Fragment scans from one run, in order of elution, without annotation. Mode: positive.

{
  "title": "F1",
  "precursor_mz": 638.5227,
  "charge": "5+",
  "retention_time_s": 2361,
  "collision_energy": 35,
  "peakList": [[244.6698,16],[245.2757,11],[516.4368,8],[586.6951,14],[592.5239,10],[605.9764,11],[626.2946,36],[629.7403,59],[664.8552,12],[669.4984,13],[719.8575,8],[727.5046,8],[740.3003,31],[743.9714,10],[744.9322,19],[745.8779,7],[765.8102,11],[769.4644,32],[773.9034,8],[781.6529,15],[859.9647,16],[863.2551,25],[880.3720,8],[885.9991,75],[886.6429,64],[892.4734,100],[1958.9041,12],[1978.5876,15]]
}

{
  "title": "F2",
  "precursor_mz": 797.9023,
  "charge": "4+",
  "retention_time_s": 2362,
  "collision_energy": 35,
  "peakList": [[737.8111,28],[762.5157,15],[769.3969,51],[770.5576,16],[773.5154,52],[774.2346,24],[776.7579,18],[782.7138,26],[786.8137,36],[787.4289,76],[789.4202,24],[960.0766,38],[977.7501,14],[978.6503,20],[982.7526,26],[983.6246,52],[986.7264,14],[992.2988,39],[992.9814,100],[998.6591,18],[999.6425,22],[1025.8442,26],[1031.7854,36],[1032.5043,23],[1931.2123,15],[1957.5256,64],[1980.4529,32],[1985.9698,21]]
}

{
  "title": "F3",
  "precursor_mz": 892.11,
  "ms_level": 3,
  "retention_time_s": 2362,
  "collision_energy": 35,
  "peakList": [[711.5632,23],[714.5595,21],[773.5536,20],[795.0703,18],[803.2955,21],[807.5643,16],[808.2342,19],[811.3797,43],[812.0734,29],[820.6337,26],[825.1840,26],[829.1884,30],[830.9594,72],[831.9719,20],[837.0239,27],[847.8508,89],[848.9159,34],[853.3618,45],[856.6990,46],[859.3807,89],[860.1047,17],[863.3596,84],[868.0843,27],[874.2754,14],[877.1288,56],[877.8809,100],[880.2319,53],[881.0462,16]]
}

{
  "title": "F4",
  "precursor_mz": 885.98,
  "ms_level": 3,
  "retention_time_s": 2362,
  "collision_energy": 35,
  "peakList": [[782.1696,2],[800.2621,6],[814.9000,2],[839.1786,6],[848.4949,3],[853.7874,10],[857.0729,3],[862.8987,100],[863.5308,33],[871.2820,8],[871.9604,3]]
}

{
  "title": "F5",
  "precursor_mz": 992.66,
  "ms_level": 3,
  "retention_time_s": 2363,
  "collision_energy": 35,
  "peakList": [[889.4589,5],[895.0062,9],[911.0571,6],[932.1581,10],[945.2522,5],[954.1648,16],[956.7906,5],[959.9019,52],[962.4398,7],[965.5447,4],[968.2500,5],[969.1843,6],[972.0869,23],[977.2170,31],[978.2737,48],[983.4280,100]]
}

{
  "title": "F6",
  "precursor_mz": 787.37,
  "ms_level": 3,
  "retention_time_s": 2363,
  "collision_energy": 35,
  "peakList": [[640.0970,10],[727.2461,100],[733.5280,84],[738.2039,32],[740.4080,25],[751.3806,83],[759.4982,46],[769.5511,62]]
}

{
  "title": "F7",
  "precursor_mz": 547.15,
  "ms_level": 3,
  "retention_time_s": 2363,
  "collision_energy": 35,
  "peakList": [[409.2912,3],[427.1746,29],[444.9944,2],[457.2795,4],[469.2629,2],[481.1724,28],[493.1127,3],[499.2565,48],[511.2263,33],[529.1542,100]]
}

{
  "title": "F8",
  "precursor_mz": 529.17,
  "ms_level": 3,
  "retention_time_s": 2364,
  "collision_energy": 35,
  "peakList": [[367.2126,2],[391.1568,4],[409.1417,26],[427.1461,19],[433.1321,3],[445.1997,17],[463.0907,4],[481.2349,11],[493.2604,7],[511.1728,100]]
}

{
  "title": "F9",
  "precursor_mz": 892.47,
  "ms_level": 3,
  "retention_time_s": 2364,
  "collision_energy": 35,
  "peakList": [[742.1453,15],[759.6069,22],[776.8812,17],[777.5784,20],[793.1503,43],[799.9042,21],[803.5903,16],[805.6105,29],[809.1876,15],[811.9001,27],[814.6872,16],[820.8566,36],[822.8168,14],[831.8370,13],[843.6479,25],[849.7979,22],[853.5447,87],[854.2276,19],[858.4166,23],[859.6700,74],[862.9952,76],[871.1934,37],[871.8926,11],[876.4632,15],[877.2084,32],[878.0767,28],[879.9870,19],[882.7502,100]]
}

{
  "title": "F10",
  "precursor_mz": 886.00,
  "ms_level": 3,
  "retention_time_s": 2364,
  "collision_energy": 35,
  "peakList": [[791.7253,6],[800.5136,4],[829.6909,3],[830.3055,5],[837.7771,3],[847.4354,4],[856.5286,8],[862.7224,12],[863.3254,100],[865.3943,3],[868.4745,3],[871.6036,4],[876.7369,7],[877.3962,3]]
}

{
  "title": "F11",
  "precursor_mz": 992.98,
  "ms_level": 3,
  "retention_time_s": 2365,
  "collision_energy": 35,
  "peakList": [[630.6554,2],[811.5106,4],[866.8783,2],[889.0721,4],[891.8672,3],[902.9623,3],[936.0686,3],[943.6655,4],[946.0950,7],[954.4834,6],[956.9644,4],[959.4159,43],[960.7871,14],[963.3505,7],[968.3016,7],[969.1735,5],[969.8076,8],[973.0199,3],[975.6388,3],[977.3938,12],[978.3171,16],[980.5957,4],[983.2181,100],[984.0659,15]]
}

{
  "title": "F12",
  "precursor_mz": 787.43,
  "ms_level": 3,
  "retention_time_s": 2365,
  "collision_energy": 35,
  "peakList": [[296.2480,11],[699.7949,35],[725.7055,15],[726.9138,40],[735.5773,8],[750.8652,5],[752.8931,19],[762.3703,100],[763.0153,52],[764.6387,23],[770.5297,6],[775.8561,21]]
}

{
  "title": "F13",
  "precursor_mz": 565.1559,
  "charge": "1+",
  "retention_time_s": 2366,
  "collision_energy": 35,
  "peakList": [[409.1667,3],[427.2205,22],[445.3232,3],[457.2462,2],[475.1345,6],[481.2814,7],[499.2839,26],[511.1503,31],[529.1630,69],[547.1429,100]]
}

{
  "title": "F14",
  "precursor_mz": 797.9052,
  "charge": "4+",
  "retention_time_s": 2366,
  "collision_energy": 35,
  "peakList": [[738.0187,51],[740.3558,35],[761.5481,20],[769.5968,56],[773.6594,100],[776.5264,69],[783.1115,45],[784.0694,31],[786.7494,77],[787.4761,100],[892.2615,29],[921.9233,24],[959.9169,36],[964.2717,24],[976.5635,26],[977.8013,38],[979.2448,19],[983.1651,98],[986.5635,27],[992.4815,88],[993.1711,85],[1021.3120,27],[1026.2173,20],[1031.5953,81],[1032.3362,41],[1912.0657,23],[1974.9413,33],[1994.3431,29]]
}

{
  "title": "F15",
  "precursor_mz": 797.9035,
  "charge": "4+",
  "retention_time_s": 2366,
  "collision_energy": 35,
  "peakList": [[740.2255,12],[744.7455,14],[769.3247,40],[770.5770,12],[773.7643,37],[774.5574,14],[780.3928,18],[782.7797,23],[787.1887,100],[960.1100,14],[977.4066,26],[978.4078,17],[983.2087,46],[984.0295,22],[987.3116,14],[992.4415,55],[993.1390,48],[998.9023,20],[1016.8548,13],[1020.6833,14],[1021.3698,12],[1022.3735,12],[1025.7992,20],[1031.3881,16],[1032.0532,34],[1974.0144,12],[1992.3282,60],[1998.0554,12]]
}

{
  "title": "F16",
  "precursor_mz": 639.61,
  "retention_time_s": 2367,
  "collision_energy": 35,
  "peakList": [[213.1243,8],[244.7647,31],[258.7977,6],[369.3458,6],[516.4173,21],[517.5760,5],[555.4553,5],[556.3187,5],[558.3297,22],[583.0497,7],[586.2311,9],[586.8375,100],[591.0004,4],[591.8488,8],[592.7216,7],[606.3708,9],[610.9565,7],[612.3833,9],[617.1845,5],[618.2808,10],[622.1472,5],[623.5706,6],[625.9282,35],[626.5764,33],[627.3538,24],[628.4447,16],[629.9285,90],[631.5654,11]]
}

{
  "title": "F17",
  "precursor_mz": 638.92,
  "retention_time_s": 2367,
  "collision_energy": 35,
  "peakList": [[239.1260,10],[244.7556,54],[369.2230,10],[516.3640,34],[517.4443,11],[558.1616,14],[572.9797,10],[582.1158,11],[586.4722,53],[592.2121,16],[606.0448,38],[607.4772,11],[608.6298,9],[609.6949,11],[611.5732,18],[615.3751,25],[618.6055,14],[619.3373,15],[620.4129,36],[622.4449,8],[623.2724,12],[624.5939,33],[626.0444,100],[627.1072,20],[628.1274,22],[629.2565,63],[629.9292,91],[630.6625,12]]
}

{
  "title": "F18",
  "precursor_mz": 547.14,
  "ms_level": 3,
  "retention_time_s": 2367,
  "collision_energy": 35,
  "peakList": [[409.1088,6],[427.1979,22],[445.0241,3],[469.3163,6],[481.2782,19],[493.2778,3],[498.7249,2],[499.3251,46],[511.1381,38],[529.2585,100],[532.1613,2]]
}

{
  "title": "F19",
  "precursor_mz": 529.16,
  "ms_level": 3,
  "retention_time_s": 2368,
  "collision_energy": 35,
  "peakList": [[325.1445,2],[367.2823,2],[391.2407,5],[409.2270,27],[427.1937,13],[433.4161,2],[445.1437,17],[462.9736,3],[475.1116,3],[481.2809,13],[493.2062,5],[511.1946,100]]
}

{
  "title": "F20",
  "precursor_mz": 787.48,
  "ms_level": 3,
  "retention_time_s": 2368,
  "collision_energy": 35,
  "peakList": [[444.9555,10],[530.0845,9],[635.7163,21],[647.3653,16],[718.3779,44],[722.7606,48],[723.7313,57],[726.7269,61],[734.1714,62],[744.2139,19],[751.6219,13],[757.6326,54],[762.2260,70],[763.3973,14],[769.5380,48],[775.6609,65],[776.6640,100],[778.0102,41],[780.5065,96]]
}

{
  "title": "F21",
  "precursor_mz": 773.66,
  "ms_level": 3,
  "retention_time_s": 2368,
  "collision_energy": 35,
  "peakList": [[551.5358,19],[625.0591,26],[711.3049,7],[723.8516,40],[738.2784,82],[744.3583,22],[748.9849,79],[750.9592,62],[761.7310,18],[762.4857,100]]
}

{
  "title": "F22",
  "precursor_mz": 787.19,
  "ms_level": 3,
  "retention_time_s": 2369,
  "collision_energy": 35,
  "peakList": [[377.3555,14],[489.2551,10],[571.1390,11],[642.5927,18],[682.6016,38],[702.5501,21],[738.9669,90],[750.4631,100],[758.2224,55],[762.6917,65],[769.5089,15],[771.6915,22],[776.2195,8]]
}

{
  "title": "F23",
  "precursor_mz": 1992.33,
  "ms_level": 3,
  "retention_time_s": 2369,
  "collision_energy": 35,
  "peakList": [[1767.3025,3],[1800.0081,13],[1837.6152,8],[1844.7952,3],[1875.7788,4],[1882.9248,4],[1888.5361,9],[1895.0793,8],[1918.7690,13],[1920.2156,3],[1926.4465,3],[1931.3547,100],[1943.6257,5],[1950.9553,38],[1960.7993,19],[1964.2498,6],[1966.6843,25],[1970.2214,24],[1972.4758,8],[1973.6174,3],[1974.5486,6],[1979.2356,4],[1980.7153,11],[1981.9084,73],[1986.5752,4],[1987.5049,8],[1988.6384,28],[1989.4758,10]]
}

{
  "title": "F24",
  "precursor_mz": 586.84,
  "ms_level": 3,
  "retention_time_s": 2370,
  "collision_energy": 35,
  "peakList": [[403.0721,7],[404.4420,2],[412.7999,3],[415.0774,5],[430.6424,2],[467.2838,2],[486.4669,8],[508.7670,4],[514.9301,24],[530.6922,9],[534.8796,5],[539.2297,15],[540.3995,11],[545.8996,6],[555.6441,27],[556.4401,6],[558.2734,100],[559.3886,7],[560.9687,8],[564.9117,12],[573.6475,6]]
}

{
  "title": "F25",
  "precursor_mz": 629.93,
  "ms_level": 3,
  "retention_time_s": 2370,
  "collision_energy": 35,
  "peakList": [[239.1933,11],[293.0329,100],[376.6376,44],[495.6581,29],[516.4182,27],[566.2897,8],[592.5289,46],[594.1729,97],[607.0201,98],[610.0832,81],[620.8794,27]]
}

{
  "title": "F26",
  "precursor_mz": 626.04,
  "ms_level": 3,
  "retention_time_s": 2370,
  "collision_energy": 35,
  "peakList": [[191.9399,4],[433.1423,18],[455.5332,28],[462.1539,10],[488.6191,6],[544.3882,37],[578.5723,12],[586.1692,7],[587.0447,4],[591.5722,36],[605.8405,62],[608.6426,100],[609.6804,69],[611.1082,22]]
}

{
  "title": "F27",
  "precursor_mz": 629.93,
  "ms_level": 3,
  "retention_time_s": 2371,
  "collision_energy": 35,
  "peakList": [[244.8513,21],[583.6268,100],[585.1196,77],[592.5338,34]]
}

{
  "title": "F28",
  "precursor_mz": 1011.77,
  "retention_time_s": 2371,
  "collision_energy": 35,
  "peakList": [[473.4817,19],[701.1228,22],[805.1796,37],[811.3954,22],[824.4153,28],[839.6174,32],[910.8042,29],[915.2837,17],[929.8353,19],[952.1018,18],[957.6017,42],[960.4813,81],[961.4865,34],[965.2596,27],[967.9766,31],[974.0076,57],[976.8458,33],[983.1644,36],[984.0771,50],[986.9749,17],[987.7571,22],[992.1477,50],[993.2438,54],[995.0308,51],[996.2125,45],[997.8124,100],[999.2240,67],[1000.4702,50]]
}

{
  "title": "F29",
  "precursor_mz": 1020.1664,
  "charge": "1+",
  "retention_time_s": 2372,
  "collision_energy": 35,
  "peakList": [[873.7163,12],[877.2563,15],[948.5118,25],[950.1885,23],[954.8555,16],[966.1479,11],[975.7589,18],[978.7273,16],[982.7487,15],[985.5679,54],[987.2566,11],[988.9851,42],[989.6736,14],[990.3074,13],[991.6237,17],[994.2310,11],[996.4753,15],[998.8606,57],[1000.3484,32],[1001.7540,71],[1002.6838,13],[1003.3467,26],[1004.2906,59],[1005.2277,29],[1006.2878,49],[1007.1742,21],[1008.4027,100],[1009.3818,21]]
}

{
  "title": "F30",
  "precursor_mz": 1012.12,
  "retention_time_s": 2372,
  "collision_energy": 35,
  "peakList": [[373.2297,18],[869.3538,24],[898.1494,14],[919.4475,17],[921.1084,17],[921.8335,16],[923.7915,25],[936.1007,15],[950.1007,29],[958.2920,15],[959.0431,22],[963.4948,25],[970.6969,58],[974.7307,26],[975.7377,27],[977.1355,30],[981.5764,31],[983.5337,16],[988.8099,100],[990.6370,65],[991.4247,42],[992.7234,59],[994.1210,53],[995.4229,16],[996.6177,66],[998.0803,47],[999.0684,36],[1000.0859,54]]
}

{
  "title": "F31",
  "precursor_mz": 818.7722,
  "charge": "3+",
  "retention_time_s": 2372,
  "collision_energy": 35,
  "peakList": [[687.5021,4],[727.7554,4],[753.6389,8],[791.9854,4],[799.9981,5],[802.0649,4],[804.5209,7],[806.5517,5],[963.3456,76],[964.2773,9],[998.7459,31],[999.5626,6],[1056.3986,33],[1057.2136,5],[1081.9226,4],[1090.8292,6],[1120.9873,5],[1121.7402,6],[1129.9097,100],[1130.7141,32],[1154.8516,12],[1179.3851,6],[1851.2660,6],[1932.9005,7],[1980.3197,7],[1985.6046,8],[1986.7198,12],[1995.5277,6]]
}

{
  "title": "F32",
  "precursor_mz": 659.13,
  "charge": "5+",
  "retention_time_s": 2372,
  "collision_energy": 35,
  "peakList": [[251.7282,11],[538.3694,10],[628.9046,57],[634.5380,87],[638.1207,29],[641.3707,8],[643.2592,7],[646.6796,8],[648.1799,13],[649.1992,9],[650.1121,16],[691.3719,8],[753.8900,8],[768.2396,9],[790.4178,9],[792.9061,90],[795.0392,12],[797.3492,92],[860.0598,9],[886.1304,9],[915.3909,66],[921.2582,100],[1964.7902,14],[1981.4962,8],[1983.7039,18],[1989.7255,11],[1992.7078,21],[1993.8583,11]]
}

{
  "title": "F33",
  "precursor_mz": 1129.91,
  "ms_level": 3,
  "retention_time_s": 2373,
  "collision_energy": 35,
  "peakList": [[408.1421,13],[442.1054,11],[561.6447,20],[703.2501,23],[796.6768,15],[797.3574,12],[804.8535,30],[814.4768,22],[880.6353,42],[885.5240,14],[917.1685,38],[925.6836,17],[935.3088,12],[947.8767,12],[951.5457,13],[957.9135,12],[963.2152,29],[989.6528,99],[990.4646,68],[993.0730,14],[998.7537,100],[999.3584,65],[1015.8208,23],[1035.3379,17],[1092.6213,32],[1100.5922,11],[1112.1301,24],[1116.6030,31]]
}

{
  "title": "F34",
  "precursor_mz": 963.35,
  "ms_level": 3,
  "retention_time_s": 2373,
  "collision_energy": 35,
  "peakList": [[340.1218,12],[561.5223,32],[603.1702,17],[605.6407,32],[633.6973,14],[703.2726,41],[713.4633,20],[752.0476,17],[786.4321,23],[800.2146,22],[805.7468,27],[814.0422,19],[818.0666,11],[826.5617,12],[842.6575,18],[851.1134,37],[863.4936,38],[865.0368,13],[881.8670,32],[890.1032,100],[890.9025,21],[911.6298,21],[917.7238,28],[937.1137,36],[945.1873,40],[946.0283,87],[953.9319,21],[954.9478,31]]
}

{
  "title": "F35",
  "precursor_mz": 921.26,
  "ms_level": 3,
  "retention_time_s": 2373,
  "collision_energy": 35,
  "peakList": [[342.0942,6],[603.0912,7],[716.0106,10],[726.2598,12],[760.3673,9],[797.2879,33],[805.6569,3],[825.1934,8],[839.9801,4],[841.7598,14],[845.4518,20],[857.0716,10],[859.3892,13],[860.3680,15],[867.3577,16],[876.9207,22],[877.5386,18],[880.3748,3],[883.3359,5],[886.1270,13],[886.9927,40],[892.5829,100],[895.3080,21],[895.9957,16],[900.1452,64],[904.2512,8],[906.0986,19],[912.1932,16]]
}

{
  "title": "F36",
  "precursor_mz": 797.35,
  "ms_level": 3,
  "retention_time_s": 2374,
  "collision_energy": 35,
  "peakList": [[277.8690,5],[508.1017,18],[627.5434,10],[696.5412,6],[704.0799,10],[714.5305,13],[740.4484,33],[741.6456,25],[745.2032,6],[748.6340,46],[750.8560,37],[754.6566,10],[768.2695,100],[777.5261,23],[778.9534,46],[781.6206,12],[783.5505,32],[784.5391,7],[786.3129,94]]
}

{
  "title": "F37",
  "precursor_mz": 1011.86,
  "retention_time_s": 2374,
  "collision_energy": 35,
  "peakList": [[392.4724,6],[593.5381,4],[618.4580,8],[623.5782,5],[771.9957,5],[829.9087,4],[851.5725,12],[863.5911,26],[896.5176,14],[909.3430,6],[922.0886,14],[934.0206,19],[940.6208,20],[945.0547,6],[950.1947,51],[952.5986,12],[968.5127,23],[976.9352,51],[985.5051,30],[986.3173,10],[990.4586,37],[993.1848,96],[993.8782,22],[994.9493,24],[995.8171,38],[998.0920,100],[999.9482,36],[1000.6465,4]]
}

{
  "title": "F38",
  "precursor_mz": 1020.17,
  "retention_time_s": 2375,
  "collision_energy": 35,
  "peakList": [[416.4139,27],[725.2061,21],[754.4816,32],[816.3496,23],[926.7971,33],[966.5603,24],[968.1750,41],[976.5674,44],[982.0520,32],[983.5879,37],[988.0518,47],[989.7848,54],[992.0001,44],[993.3413,83],[994.2612,95],[995.4825,27],[996.2791,25],[998.2922,48],[999.0513,45],[1001.5660,72],[1002.6376,25],[1003.4779,48],[1004.3514,85],[1006.2736,77],[1007.0237,63],[1007.7781,100],[1008.5958,84],[1010.5330,26]]
}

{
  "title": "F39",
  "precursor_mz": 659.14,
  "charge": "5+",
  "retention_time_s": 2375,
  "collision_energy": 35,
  "peakList": [[530.3621,8],[628.1763,9],[629.0208,56],[630.3334,9],[632.5217,11],[634.4869,100],[637.9780,23],[640.2908,9],[645.4977,7],[646.6918,15],[650.0500,26],[691.4001,22],[748.3082,11],[765.1644,8],[790.5159,9],[792.8026,75],[794.5646,9],[797.2801,68],[859.9971,8],[888.8906,7],[915.1750,53],[920.8683,26],[921.4901,54],[1099.6595,9],[1909.9031,32],[1956.3109,9],[1980.1125,17],[1994.0154,15]]
}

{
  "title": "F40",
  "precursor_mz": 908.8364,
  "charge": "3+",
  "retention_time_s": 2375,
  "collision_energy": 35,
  "peakList": [[551.4766,52],[622.0294,17],[679.0271,24],[745.5169,18],[803.1480,16],[820.9354,19],[836.3082,55],[854.5836,94],[864.8923,22],[865.7744,16],[880.2374,19],[889.3066,23],[892.6524,29],[894.9634,19],[953.0931,18],[1017.6712,100],[1018.8362,27],[1021.6519,51],[1040.9291,15],[1041.9438,63],[1042.5614,31],[1066.7238,43],[1087.5789,52],[1253.5502,43],[1254.2349,29],[1979.9640,18],[1987.1422,27],[1988.6991,23]]
}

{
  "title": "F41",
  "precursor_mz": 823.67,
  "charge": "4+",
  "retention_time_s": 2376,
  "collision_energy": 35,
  "peakList": [[741.2004,16],[743.7130,14],[786.0347,31],[790.3493,83],[792.8409,60],[797.3532,93],[801.7485,15],[805.8142,16],[808.4323,21],[812.3105,62],[812.9782,23],[987.6630,30],[988.4164,23],[991.2526,18],[997.2419,100],[998.0081,15],[1007.8176,20],[1016.1363,19],[1033.1306,13],[1060.0703,14],[1062.9606,13],[1064.9459,34],[1065.6376,29],[1940.6780,22],[1978.5671,14],[1981.5968,17],[1982.3251,27],[1992.5237,15]]
}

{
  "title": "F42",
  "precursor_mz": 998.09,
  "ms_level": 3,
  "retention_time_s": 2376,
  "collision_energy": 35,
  "peakList": [[826.9243,100]]
}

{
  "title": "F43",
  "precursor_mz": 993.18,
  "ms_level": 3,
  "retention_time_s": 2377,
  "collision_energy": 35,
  "peakList": [[371.2077,16],[498.3005,44],[621.3719,53],[849.5144,13],[888.7811,100],[912.7356,39],[921.0294,92]]
}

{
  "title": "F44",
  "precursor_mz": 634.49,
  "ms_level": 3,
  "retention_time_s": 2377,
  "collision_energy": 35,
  "peakList": [[186.2342,6],[248.8999,5],[251.9962,36],[314.4876,14],[383.3188,7],[389.7291,6],[530.7709,25],[594.8268,45],[595.5378,100],[603.9540,2],[604.9551,8],[609.1210,5],[614.4986,25],[615.2332,4],[623.4146,6],[625.1746,56]]
}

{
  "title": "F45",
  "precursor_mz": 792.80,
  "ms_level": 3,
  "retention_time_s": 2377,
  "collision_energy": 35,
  "peakList": [[352.8787,6],[705.8046,15],[732.5285,11],[734.9922,35],[739.8350,36],[746.6193,10],[750.6649,56],[763.9965,66],[766.3743,85],[768.5182,72],[773.5002,42],[774.3622,6],[775.4431,21],[778.5103,11],[780.0818,15],[780.7240,11],[781.5572,100],[784.0258,39],[785.6276,30]]
}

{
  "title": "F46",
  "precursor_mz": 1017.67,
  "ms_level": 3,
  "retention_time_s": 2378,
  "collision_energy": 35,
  "peakList": [[841.8702,39],[889.7095,75],[906.4075,31],[907.0947,22],[938.3210,43],[989.7275,100]]
}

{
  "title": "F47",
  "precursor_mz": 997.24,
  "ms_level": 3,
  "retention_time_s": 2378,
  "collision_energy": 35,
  "peakList": [[271.9492,4],[513.1262,3],[668.5157,5],[714.5847,23],[750.5437,3],[753.6144,10],[779.6326,4],[888.6376,5],[941.2219,4],[964.1594,14],[965.1736,8],[966.2206,4],[971.3759,4],[979.0122,7],[982.4600,19],[987.8988,100]]
}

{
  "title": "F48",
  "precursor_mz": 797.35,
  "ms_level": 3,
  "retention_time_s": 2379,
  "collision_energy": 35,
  "peakList": [[357.4062,100],[785.6570,93]]
}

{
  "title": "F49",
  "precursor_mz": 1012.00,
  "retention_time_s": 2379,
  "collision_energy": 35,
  "peakList": [[533.0583,8],[693.7035,22],[766.3260,15],[774.4207,10],[868.3785,11],[908.0094,8],[916.2854,18],[917.2992,19],[921.7920,10],[948.8412,12],[950.0969,29],[969.9109,13],[971.5476,18],[973.2190,15],[977.6262,33],[978.8878,18],[982.8054,15],[984.5967,26],[988.4120,17],[990.8809,14],[991.9485,8],[992.8223,8],[993.4548,41],[995.4478,73],[996.8280,45],[997.8376,79],[999.0979,43],[1000.2495,100]]
}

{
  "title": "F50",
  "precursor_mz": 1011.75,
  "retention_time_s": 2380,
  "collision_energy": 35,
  "peakList": [[498.4848,25],[706.2407,30],[857.3588,24],[880.0219,24],[892.8799,19],[894.2339,22],[934.2601,47],[937.6017,46],[949.0255,25],[949.6774,21],[953.8927,43],[957.1663,49],[959.4080,23],[962.1555,44],[963.3198,23],[965.3354,25],[966.5101,34],[967.4307,27],[980.3134,88],[981.1698,21],[985.1404,100],[986.5413,41],[990.0137,37],[993.9564,29],[994.6254,39],[996.6132,33],[998.1859,26],[998.8079,32]]
}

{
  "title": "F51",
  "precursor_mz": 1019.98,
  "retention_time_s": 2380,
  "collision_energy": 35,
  "peakList": [[394.6711,10],[705.5934,15],[711.5867,34],[809.4772,17],[822.8271,7],[837.8767,9],[853.6501,8],[910.9856,11],[912.1879,8],[948.1073,30],[956.4495,15],[961.0435,22],[972.6866,17],[981.4980,19],[984.3345,34],[989.6038,9],[991.8137,17],[992.7427,55],[995.2615,13],[997.0929,17],[998.5664,44],[1000.2354,20],[1001.1686,19],[1001.7953,40],[1004.2783,29],[1005.9082,100],[1007.3140,73],[1008.5822,29]]
}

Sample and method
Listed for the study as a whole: food metagenome, blank sample
MS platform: LTQ-FT (Thermo Fisher Scientific)
This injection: food: Bread; organism: food metagenome
Dataset: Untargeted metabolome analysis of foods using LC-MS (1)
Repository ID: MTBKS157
